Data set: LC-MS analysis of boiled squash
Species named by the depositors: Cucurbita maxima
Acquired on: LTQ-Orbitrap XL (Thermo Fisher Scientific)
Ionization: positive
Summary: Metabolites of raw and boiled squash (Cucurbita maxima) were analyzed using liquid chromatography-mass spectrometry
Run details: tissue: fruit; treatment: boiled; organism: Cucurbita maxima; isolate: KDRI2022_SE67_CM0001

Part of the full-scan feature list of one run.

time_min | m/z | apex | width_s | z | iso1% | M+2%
0.27 | 145.035 | 4.0e5 | 19 | - | - | -
0.30 | 235.175 | 1.5e5 | 59 | - | - | -
0.33 | 173.030 | 4.4e5 | 32 | - | - | -
0.35 | 130.008 | 2.1e5 | 107 | - | - | -
0.50 | 145.035 | 3.7e5 | 11 | - | - | -
0.65 | 158.961 | 3.2e5 | 37 | - | - | -
0.71 | 145.035 | 3.3e5 | 14 | - | - | -
0.71 | 143.040 | 2.0e5 | 82 | - | - | -
1.07 | 235.189 | 8.5e4 | 27 | - | - | -
1.09 | 235.185 | 1.5e5 | 98 | 1 | 14 | -
1.24 | 145.035 | 2.5e5 | 52 | - | - | -
1.27 | 141.959 | 1.3e5 | 55 | - | - | -
1.30 | 158.961 | 3.0e5 | 11 | - | - | -
1.42 | 132.004 | 3.8e5 | 18 | - | - | -
1.48 | 158.961 | 3.1e5 | 63 | - | - | -
1.60 | 235.186 | 1.3e5 | 14 | 1 | 6 | -
1.75 | 141.959 | 1.4e5 | 32 | - | - | -
1.93 | 235.176 | 1.3e5 | 69 | - | - | -
2.08 | 132.004 | 2.8e5 | 7 | - | - | -
2.20 | 132.004 | 2.9e5 | 22 | - | - | -
2.44 | 132.004 | 2.4e5 | 11 | - | - | -
2.44 | 158.961 | 2.1e5 | 24 | 1 | 4 | -
2.56 | 158.003 | 4.8e5 | 11 | - | - | -
2.75 | 235.185 | 2.0e5 | 13 | - | - | -
2.90 | 378.042 | 7.1e4 | 45 | - | - | -
2.93 | 235.188 | 5.7e4 | 7 | - | - | -
2.99 | 141.959 | 1.2e5 | 122 | - | - | -
3.02 | 235.176 | 8.7e4 | 24 | - | - | -
3.32 | 102.091 | 1.6e5 | 127 | - | - | -
3.47 | 235.174 | 1.1e5 | 45 | - | - | -
3.71 | 235.176 | 1.4e5 | 16 | - | - | -
3.80 | 158.003 | 3.8e5 | 30 | - | - | -
3.80 | 378.042 | 6.9e4 | 37 | - | - | -
3.95 | 102.091 | 1.7e5 | 39 | 1 | 4 | -
3.95 | 208.191 | 6.1e4 | 160 | - | - | -
4.07 | 132.150 | 3.4e5 | 21 | 1 | 4 | -
4.07 | 102.115 | 1.7e5 | 24 | - | - | -
4.07 | 235.188 | 6.2e4 | 17 | - | - | -
4.07 | 186.196 | 5.6e4 | 24 | 1 | 13 | -
4.16 | 158.003 | 3.4e5 | 10 | - | - | -
4.22 | 146.165 | 4.2e5 | 5 | - | - | -
4.28 | 145.607 | 1.8e5 | 5 | - | - | -
4.30 | 158.003 | 3.2e5 | 14 | - | - | -
4.33 | 145.607 | 2.5e5 | 9 | - | - | -
4.33 | 129.139 | 1.5e5 | 14 | 1 | 5 | -
4.33 | 308.218 | 1.2e5 | 14 | 1 | 14 | -
4.33 | 112.112 | 9.5e4 | 14 | - | - | -
4.33 | 160.181 | 7.3e4 | 12 | - | - | -
4.36 | 174.136 | 1.7e5 | 31 | 2 | 17 | -
4.42 | 213.207 | 2.0e5 | 12 | 1 | 11 | -
4.42 | 243.218 | 9.7e4 | 11 | - | - | -
4.45 | 184.181 | 1.6e5 | 14 | 1 | 12 | -
4.48 | 257.233 | 4.6e5 | 11 | 1 | 15 | -
4.51 | 120.607 | 2.1e5 | 12 | - | - | -
4.51 | 127.039 | 1.4e5 | 119 | - | - | -
4.51 | 129.120 | 1.2e5 | 14 | - | - | -
4.54 | 145.050 | 6.2e4 | 143 | - | - | -
4.57 | 128.019 | 2.1e5 | 7 | - | - | -
4.60 | 411.704 | 1.9e5 | 7 | - | - | -
4.60 | 129.020 | 1.2e5 | 5 | - | - | -
4.62 | 562.336 | 3.3e5 | 27 | - | - | -
4.62 | 570.594 | 6.9e4 | 11 | 3 | 117 | -
4.65 | 239.016 | 1.3e5 | 20 | - | - | -
4.65 | 586.263 | 5.6e4 | 20 | - | - | -
4.68 | 182.962 | 4.5e5 | 5 | - | - | -
4.68 | 197.990 | 7.0e4 | 18 | - | - | -
4.68 | 307.988 | 6.1e4 | 18 | - | - | -
4.68 | 304.089 | 5.9e4 | 20 | - | - | -
4.68 | 117.522 | 5.5e4 | 8 | - | - | -
4.70 | 130.965 | 7.5e4 | 13 | - | - | -
4.72 | 170.066 | 4.3e5 | 15 | - | - | -
4.72 | 139.527 | 2.4e5 | 17 | - | - | -
4.72 | 223.993 | 1.5e5 | 6 | - | - | -
4.72 | 470.911 | 1.2e5 | 12 | - | - | -
4.72 | 418.438 | 1.1e5 | 9 | 2 | 74 | -
4.72 | 546.916 | 1.1e5 | 10 | 2 | 85 | -
4.72 | 469.914 | 1.1e5 | 12 | - | - | -
4.72 | 537.935 | 9.8e4 | 10 | - | - | -
4.72 | 124.024 | 9.6e4 | 15 | - | - | -
4.72 | 426.901 | 9.0e4 | 13 | - | - | -
4.72 | 432.436 | 8.9e4 | 10 | - | - | -
4.72 | 269.994 | 8.8e4 | 12 | - | - | -
4.72 | 475.928 | 7.6e4 | 13 | - | - | -
4.72 | 355.980 | 7.2e4 | 13 | - | - | -
4.72 | 546.416 | 7.1e4 | 9 | - | - | -
4.72 | 182.954 | 6.9e4 | 15 | - | - | -
4.72 | 128.016 | 6.9e4 | 15 | - | - | -
4.72 | 471.912 | 6.9e4 | 13 | - | - | -
4.72 | 418.069 | 6.8e4 | 18 | - | - | -
4.72 | 253.983 | 6.6e4 | 12 | - | - | -
4.72 | 569.396 | 6.3e4 | 6 | - | - | -
4.72 | 111.007 | 6.2e4 | 10 | - | - | -
4.72 | 142.035 | 6.1e4 | 15 | - | - | -
4.72 | 122.532 | 6.0e4 | 20 | - | - | -
4.72 | 327.985 | 5.8e4 | 13 | - | - | -
4.72 | 224.983 | 5.8e4 | 9 | - | - | -
4.75 | 270.945 | 3.8e5 | 13 | 1 | 17 | 11
4.75 | 114.988 | 3.6e5 | 13 | - | - | -
4.75 | 165.051 | 2.1e5 | 13 | - | - | -
4.75 | 286.958 | 2.1e5 | 13 | 1 | 31 | 36
4.75 | 110.004 | 1.6e5 | 12 | - | - | -
4.75 | 441.965 | 1.2e5 | 11 | - | - | -
4.75 | 252.984 | 1.1e5 | 13 | - | - | -
4.75 | 532.418 | 1.1e5 | 10 | - | - | -
4.75 | 518.921 | 9.6e4 | 9 | 2 | 66 | -
4.75 | 110.002 | 9.6e4 | 13 | - | - | -
4.75 | 151.047 | 8.2e4 | 12 | - | - | -
4.75 | 151.023 | 8.0e4 | 12 | - | - | -
4.75 | 198.937 | 7.8e4 | 17 | - | - | -
4.75 | 500.903 | 7.6e4 | 12 | - | - | -
4.75 | 151.048 | 7.6e4 | 10 | - | - | -
4.75 | 240.953 | 7.2e4 | 12 | - | - | -
4.75 | 151.021 | 7.1e4 | 12 | - | - | -
4.75 | 254.483 | 6.4e4 | 9 | - | - | -
4.75 | 127.003 | 6.3e4 | 15 | - | - | -
4.75 | 668.879 | 5.5e4 | 9 | - | - | -
4.77 | 337.969 | 5.1e5 | 12 | 1 | 34 | 33
4.77 | 496.908 | 3.9e5 | 13 | - | - | -
4.77 | 384.926 | 3.6e5 | 13 | 1 | 37 | 24
4.77 | 383.929 | 3.6e5 | 13 | - | - | -
4.77 | 143.997 | 3.5e5 | 15 | - | - | -
4.77 | 130.522 | 2.7e5 | 17 | - | - | -
4.77 | 498.906 | 2.6e5 | 13 | - | - | -
4.77 | 400.939 | 2.0e5 | 10 | - | - | -
4.77 | 468.914 | 2.0e5 | 10 | - | - | -
4.77 | 119.014 | 2.0e5 | 10 | - | - | -
4.77 | 412.920 | 1.7e5 | 10 | 1 | 34 | -
4.77 | 187.081 | 1.7e5 | 17 | - | - | -
4.77 | 499.907 | 1.4e5 | 10 | - | - | -
4.77 | 583.894 | 1.2e5 | 10 | - | - | -
4.77 | 170.030 | 1.1e5 | 11 | - | - | -
4.77 | 417.939 | 9.1e4 | 10 | - | - | -
4.77 | 447.934 | 8.9e4 | 9 | - | - | -
4.77 | 446.934 | 8.8e4 | 7 | 2 | 72 | -
4.77 | 531.920 | 8.5e4 | 9 | - | - | -
4.77 | 169.048 | 8.3e4 | 12 | - | - | -
4.77 | 451.950 | 7.9e4 | 10 | - | - | -
4.77 | 474.929 | 7.6e4 | 6 | - | - | -
4.77 | 669.879 | 7.1e4 | 9 | - | - | -
4.77 | 539.932 | 6.5e4 | 12 | - | - | -
4.77 | 538.936 | 6.3e4 | 12 | - | - | -
4.77 | 116.985 | 6.1e4 | 15 | - | - | -
4.77 | 460.932 | 6.1e4 | 7 | - | - | -
4.77 | 140.028 | 6.1e4 | 15 | - | - | -
4.77 | 556.895 | 5.8e4 | 12 | - | - | -
4.77 | 298.940 | 5.8e4 | 13 | - | - | -
4.77 | 380.962 | 5.6e4 | 10 | - | - | -
4.80 | 171.992 | 4.2e5 | 13 | - | - | -
4.80 | 218.984 | 4.2e5 | 12 | 1 | 23 | 20
4.80 | 132.998 | 3.7e5 | 13 | 1 | 8 | 8
4.80 | 269.949 | 3.6e5 | 13 | - | - | -
4.80 | 157.015 | 3.6e5 | 13 | - | - | -
4.80 | 497.909 | 3.5e5 | 10 | - | - | -
4.80 | 257.977 | 3.5e5 | 12 | 1 | 9 | 11
4.80 | 310.975 | 3.3e5 | 13 | 1 | 9 | 23
4.80 | 311.972 | 3.2e5 | 13 | 1 | 23 | 11
4.80 | 280.993 | 3.2e5 | 12 | - | - | -
4.80 | 227.984 | 2.8e5 | 12 | - | - | -
4.80 | 395.960 | 2.7e5 | 10 | 1 | 39 | 43
4.80 | 410.923 | 2.6e5 | 13 | - | - | -
4.80 | 353.947 | 2.5e5 | 12 | 1 | 18 | 35
4.80 | 216.951 | 2.2e5 | 10 | - | - | -
4.80 | 398.906 | 2.0e5 | 12 | 1 | 28 | 47
4.80 | 103.050 | 1.9e5 | 13 | - | - | -
4.80 | 269.011 | 1.8e5 | 13 | - | - | -
4.80 | 105.003 | 1.7e5 | 15 | - | - | -
4.80 | 185.023 | 1.7e5 | 11 | - | - | -
4.80 | 582.894 | 1.6e5 | 10 | - | - | -
4.80 | 134.045 | 1.5e5 | 20 | - | - | -
4.80 | 284.046 | 1.4e5 | 12 | - | - | -
4.80 | 312.920 | 1.4e5 | 12 | - | - | -
4.80 | 532.918 | 1.3e5 | 12 | 2 | 88 | -
4.80 | 411.924 | 1.3e5 | 13 | - | - | -
4.80 | 260.010 | 1.3e5 | 15 | - | - | -
4.80 | 524.903 | 1.2e5 | 11 | - | - | -
4.80 | 584.891 | 1.1e5 | 9 | 1 | 58 | -
4.80 | 461.431 | 1.1e5 | 9 | 2 | 64 | -
4.80 | 174.025 | 1.1e5 | 12 | - | - | -
4.80 | 401.939 | 1.1e5 | 12 | - | - | -
4.80 | 402.936 | 1.0e5 | 12 | 1 | 28 | -
4.80 | 308.955 | 9.6e4 | 9 | - | - | -
4.80 | 417.439 | 9.5e4 | 13 | - | - | -
4.80 | 296.943 | 9.5e4 | 13 | - | - | -
4.80 | 612.886 | 9.2e4 | 10 | 1 | 38 | -
4.80 | 512.886 | 9.2e4 | 9 | - | - | -
4.80 | 610.889 | 8.3e4 | 10 | - | - | -
4.80 | 253.484 | 7.5e4 | 12 | - | - | -
4.80 | 366.964 | 7.3e4 | 10 | - | - | -
4.80 | 411.954 | 7.1e4 | 31 | - | - | -
4.80 | 188.023 | 6.9e4 | 17 | - | - | -
4.80 | 238.005 | 6.7e4 | 13 | - | - | -
4.80 | 138.511 | 6.5e4 | 8 | - | - | -
4.80 | 314.953 | 6.4e4 | 12 | - | - | -
4.80 | 245.995 | 6.2e4 | 13 | - | - | -
4.80 | 432.935 | 6.2e4 | 10 | - | - | -
4.80 | 671.876 | 6.1e4 | 9 | - | - | -
4.80 | 640.881 | 6.0e4 | 7 | - | - | -
4.80 | 368.464 | 6.0e4 | 10 | - | - | -
4.80 | 171.067 | 5.9e4 | 13 | - | - | -
4.80 | 183.957 | 5.5e4 | 9 | - | - | -
4.82 | 149.953 | 4.8e5 | 9 | - | - | -
4.82 | 197.041 | 4.7e5 | 13 | 1 | 10 | 14
4.82 | 146.030 | 4.1e5 | 13 | 1 | 12 | 12
4.82 | 187.056 | 3.3e5 | 13 | 1 | 13 | 15
4.82 | 190.979 | 2.9e5 | 11 | - | - | -
4.82 | 117.078 | 2.6e5 | 6 | - | - | -
4.82 | 304.960 | 2.6e5 | 8 | - | - | -
4.82 | 149.597 | 2.4e5 | 6 | - | - | -
4.82 | 143.050 | 2.3e5 | 18 | - | - | -
4.82 | 267.929 | 2.1e5 | 9 | - | - | -
4.82 | 122.537 | 1.9e5 | 22 | - | - | -
4.82 | 249.045 | 1.8e5 | 17 | - | - | -
4.82 | 306.956 | 1.8e5 | 9 | - | - | -
4.82 | 439.932 | 1.5e5 | 12 | - | - | -
4.82 | 192.976 | 1.5e5 | 11 | - | - | -
4.82 | 153.948 | 1.4e5 | 11 | - | - | -
4.82 | 194.975 | 1.4e5 | 8 | - | - | -
4.82 | 131.542 | 1.3e5 | 18 | - | - | -
4.82 | 298.187 | 1.3e5 | 6 | - | - | -
4.82 | 129.979 | 9.9e4 | 12 | - | - | -
4.82 | 192.062 | 9.9e4 | 13 | - | - | -
4.82 | 281.944 | 8.5e4 | 9 | - | - | -
4.82 | 172.064 | 6.7e4 | 13 | - | - | -
4.82 | 367.963 | 6.5e4 | 11 | - | - | -
4.82 | 117.997 | 6.5e4 | 12 | - | - | -
4.82 | 231.035 | 6.5e4 | 20 | - | - | -
4.82 | 442.966 | 6.1e4 | 12 | - | - | -
4.82 | 183.061 | 5.5e4 | 13 | - | - | -
4.85 | 562.838 | 2.5e5 | 27 | - | - | -
4.85 | 255.939 | 9.9e4 | 10 | - | - | -
4.88 | 234.181 | 3.5e5 | 12 | - | - | -
4.88 | 117.594 | 1.2e5 | 7 | - | - | -
4.91 | 563.340 | 7.4e4 | 27 | - | - | -
4.91 | 553.261 | 6.1e4 | 21 | 3 | 96 | -
4.93 | 411.454 | 3.5e5 | 15 | - | - | -
4.93 | 411.203 | 3.3e5 | 17 | 2 | 64 | -
4.93 | 127.123 | 5.7e4 | 12 | - | - | -
4.99 | 436.342 | 7.8e4 | 17 | 1 | 27 | -
4.99 | 137.132 | 5.9e4 | 33 | - | - | -
5.02 | 1146.754 | 9.6e4 | 19 | 1 | 77 | 28
5.02 | 551.351 | 6.7e4 | 19 | 2 | 81 | -
5.02 | 145.050 | 5.6e4 | 24 | - | - | -
5.05 | 391.284 | 1.4e5 | 24 | 1 | 23 | -
5.05 | 132.004 | 8.9e4 | 22 | - | - | -
5.05 | 174.128 | 7.9e4 | 27 | 1 | 13 | -
5.08 | 130.086 | 5.1e5 | 7 | - | - | -
5.08 | 148.116 | 3.1e5 | 7 | 1 | 12 | -
5.08 | 131.081 | 1.8e5 | 7 | - | - | -
5.08 | 133.097 | 1.6e5 | 9 | - | - | -
5.08 | 202.126 | 1.4e5 | 22 | 1 | 11 | 20
5.08 | 163.133 | 1.3e5 | 22 | 1 | 9 | -
5.08 | 249.206 | 8.7e4 | 24 | 1 | 13 | -
5.08 | 158.961 | 8.1e4 | 22 | - | - | -
5.08 | 1118.723 | 7.4e4 | 21 | 1 | 68 | -
5.08 | 199.180 | 6.5e4 | 24 | - | - | -
5.11 | 540.612 | 3.0e5 | 19 | 3 | 76 | -
5.11 | 158.003 | 2.9e5 | 24 | 1 | 4 | -
5.11 | 147.110 | 2.2e5 | 10 | - | - | -
5.11 | 141.959 | 1.8e5 | 27 | - | - | -
5.11 | 1101.696 | 1.7e5 | 22 | 1 | 73 | 23
5.11 | 220.129 | 1.1e5 | 11 | - | - | -
5.11 | 163.108 | 9.9e4 | 9 | - | - | -
5.11 | 235.175 | 8.9e4 | 20 | - | - | -
5.11 | 102.091 | 8.1e4 | 14 | - | - | -
5.11 | 252.217 | 7.3e4 | 24 | - | - | -
5.11 | 102.128 | 5.5e4 | 19 | - | - | -
5.11 | 132.102 | 5.5e4 | 27 | - | - | -
5.14 | 129.102 | 1.8e5 | 10 | - | - | -
5.14 | 182.985 | 1.5e5 | 25 | - | - | -
5.14 | 131.089 | 1.4e5 | 7 | - | - | -
5.14 | 215.088 | 1.3e5 | 9 | - | - | -
5.14 | 147.117 | 1.2e5 | 10 | - | - | -
5.14 | 116.071 | 7.9e4 | 10 | - | - | -
5.14 | 315.188 | 5.5e4 | 10 | - | - | -
5.16 | 293.218 | 2.4e5 | 7 | - | - | -
5.16 | 119.082 | 1.7e5 | 10 | - | - | -
5.16 | 148.110 | 1.6e5 | 10 | - | - | -
5.19 | 309.165 | 4.6e5 | 10 | 1 | 12 | -
5.19 | 156.077 | 2.8e5 | 5 | - | - | -
5.19 | 342.139 | 2.6e5 | 8 | 1 | 12 | -
5.19 | 127.039 | 1.1e5 | 24 | - | - | -
5.19 | 146.081 | 9.6e4 | 8 | - | - | -
5.19 | 235.174 | 7.1e4 | 10 | - | - | -
5.19 | 445.262 | 5.5e4 | 7 | - | - | -
5.22 | 132.079 | 1.9e5 | 7 | - | - | -
5.22 | 261.156 | 1.4e5 | 7 | - | - | -
5.22 | 161.128 | 1.4e5 | 13 | - | - | -
5.22 | 199.056 | 8.0e4 | 8 | - | - | -
5.22 | 235.176 | 7.5e4 | 11 | - | - | -
5.22 | 147.107 | 7.1e4 | 12 | - | - | -
5.25 | 185.069 | 3.2e5 | 6 | - | - | -
5.25 | 164.074 | 2.6e5 | 8 | - | - | -
5.25 | 829.393 | 2.2e5 | 8 | 2 | 91 | -
5.25 | 848.371 | 1.3e5 | 8 | 2 | 70 | -
5.27 | 223.024 | 4.5e5 | 6 | - | - | -
5.27 | 542.839 | 3.4e5 | 6 | - | - | -
5.27 | 169.037 | 3.3e5 | 10 | - | - | -
5.27 | 292.953 | 2.0e5 | 6 | - | - | -
5.27 | 647.237 | 1.9e5 | 19 | 1 | 32 | -
5.27 | 390.947 | 1.9e5 | 6 | - | - | -
5.27 | 191.019 | 1.6e5 | 6 | - | - | -
5.27 | 306.986 | 1.5e5 | 6 | - | - | -
5.27 | 376.914 | 1.5e5 | 5 | - | - | -
5.27 | 274.981 | 1.2e5 | 6 | - | - | -
5.27 | 610.826 | 1.2e5 | 5 | - | - | -
5.27 | 526.865 | 1.1e5 | 5 | - | - | -
5.27 | 442.903 | 1.0e5 | 9 | - | - | -
5.30 | 626.800 | 3.9e5 | 6 | - | - | -
5.30 | 458.877 | 3.3e5 | 6 | - | - | -
5.30 | 628.798 | 1.9e5 | 8 | - | - | -
5.30 | 710.762 | 1.6e5 | 8 | - | - | -
5.30 | 106.951 | 1.3e5 | 9 | - | - | -
5.30 | 544.837 | 1.3e5 | 8 | - | - | -
5.30 | 794.723 | 1.3e5 | 11 | - | - | -
5.30 | 460.875 | 1.1e5 | 6 | - | - | -
5.30 | 878.685 | 7.3e4 | 9 | - | - | -
5.30 | 796.721 | 6.9e4 | 9 | - | - | -
5.33 | 122.922 | 1.8e5 | 11 | - | - | -
5.33 | 464.834 | 1.5e5 | 8 | - | - | -
5.33 | 380.872 | 1.5e5 | 8 | - | - | -
5.33 | 548.795 | 1.5e5 | 8 | - | - | -
5.33 | 429.240 | 1.2e5 | 26 | - | - | -
5.33 | 632.756 | 1.0e5 | 8 | - | - | -
5.33 | 716.718 | 8.1e4 | 6 | - | - | -
5.33 | 466.832 | 6.5e4 | 6 | - | - | -
5.33 | 176.883 | 6.0e4 | 6 | - | - | -
5.33 | 550.793 | 5.9e4 | 6 | - | - | -
5.33 | 634.754 | 5.6e4 | 6 | - | - | -
5.35 | 348.765 | 4.6e5 | 6 | - | - | -
5.35 | 472.681 | 4.3e5 | 6 | - | - | -
5.35 | 806.528 | 4.1e5 | 6 | - | - | -
5.35 | 724.565 | 3.9e5 | 6 | - | - | -
5.35 | 640.603 | 3.6e5 | 6 | - | - | -
5.35 | 808.526 | 3.4e5 | 6 | - | - | -
5.35 | 364.791 | 3.3e5 | 6 | - | - | -
5.35 | 890.490 | 3.2e5 | 6 | - | - | -
5.35 | 196.868 | 3.1e5 | 6 | - | - | -
5.35 | 892.488 | 2.8e5 | 6 | - | - | -
5.35 | 280.830 | 2.5e5 | 6 | - | - | -
5.35 | 532.714 | 2.3e5 | 8 | - | - | -
5.35 | 448.752 | 2.3e5 | 8 | - | - | -
5.35 | 616.675 | 1.7e5 | 8 | - | - | -
5.35 | 201.089 | 1.5e5 | 23 | - | - | -
5.35 | 240.082 | 1.5e5 | 20 | - | - | -
5.35 | 287.162 | 1.3e5 | 25 | - | - | -
5.35 | 700.637 | 1.3e5 | 8 | - | - | -
5.35 | 209.105 | 1.3e5 | 23 | - | - | -
5.35 | 405.867 | 1.2e5 | 6 | - | - | -
5.35 | 384.761 | 1.2e5 | 6 | - | - | -
5.35 | 245.115 | 1.1e5 | 23 | - | - | -
5.35 | 534.712 | 9.8e4 | 6 | - | - | -
5.35 | 450.751 | 9.3e4 | 6 | - | - | -
5.35 | 489.829 | 9.0e4 | 8 | - | - | -
5.35 | 618.673 | 8.4e4 | 8 | - | - | -
5.35 | 790.555 | 8.0e4 | 6 | - | - | -
5.35 | 366.789 | 7.2e4 | 6 | - | - | -
5.35 | 573.790 | 6.8e4 | 6 | - | - | -
5.35 | 300.800 | 6.5e4 | 6 | - | - | -
5.38 | 800.572 | 5.2e5 | 9 | 1 | 27 | 81
5.38 | 552.684 | 1.3e5 | 8 | - | - | -
5.38 | 720.606 | 1.3e5 | 8 | - | - | -
5.38 | 1141.659 | 1.2e5 | 28 | 1 | 39 | -
5.38 | 888.528 | 1.2e5 | 9 | - | - | -
5.38 | 636.645 | 1.2e5 | 8 | - | - | -
5.38 | 468.723 | 1.1e5 | 8 | - | - | -
5.38 | 804.567 | 1.1e5 | 9 | - | - | -
5.38 | 784.598 | 1.0e5 | 8 | - | - | -
5.38 | 758.591 | 1.0e5 | 6 | - | - | -
5.38 | 870.557 | 6.6e4 | 8 | - | - | -
5.38 | 657.752 | 6.1e4 | 6 | - | - | -
5.40 | 884.534 | 3.8e5 | 9 | 1 | 29 | 90
5.40 | 970.493 | 2.9e5 | 8 | - | - | -
5.40 | 1054.454 | 2.6e5 | 8 | - | - | -
5.40 | 968.495 | 2.6e5 | 8 | - | - | -
5.40 | 1052.457 | 2.1e5 | 8 | - | - | -
5.40 | 1138.416 | 2.0e5 | 6 | - | - | -
5.40 | 756.612 | 1.7e5 | 9 | 1 | 66 | -
5.40 | 714.632 | 1.7e5 | 6 | 1 | 64 | -
5.40 | 630.670 | 1.6e5 | 6 | 1 | 58 | -
5.40 | 1136.418 | 1.6e5 | 6 | - | - | -
5.40 | 1056.452 | 1.3e5 | 6 | - | - | -
5.40 | 672.651 | 1.2e5 | 6 | - | - | -
5.40 | 799.592 | 1.2e5 | 8 | - | - | -
5.40 | 713.632 | 1.2e5 | 11 | - | - | -
5.40 | 671.652 | 1.2e5 | 6 | - | - | -
5.40 | 972.490 | 1.1e5 | 6 | - | - | -
5.40 | 629.671 | 1.1e5 | 6 | - | - | -
5.40 | 797.594 | 8.9e4 | 6 | - | - | -
5.40 | 927.515 | 8.7e4 | 6 | 1 | 57 | -
5.40 | 868.560 | 8.5e4 | 8 | - | - | -
5.40 | 874.568 | 8.3e4 | 9 | - | - | -
5.40 | 952.521 | 7.5e4 | 8 | - | - | -
5.40 | 954.519 | 7.0e4 | 8 | - | - | -
5.40 | 1038.481 | 6.7e4 | 8 | - | - | -
5.40 | 192.910 | 6.7e4 | 12 | - | - | -
5.43 | 442.796 | 5.1e5 | 8 | - | - | -
5.43 | 526.757 | 5.0e5 | 8 | - | - | -
5.43 | 358.835 | 4.5e5 | 9 | - | - | -
5.43 | 190.912 | 4.4e5 | 15 | - | - | -
5.43 | 610.719 | 3.5e5 | 8 | - | - | -
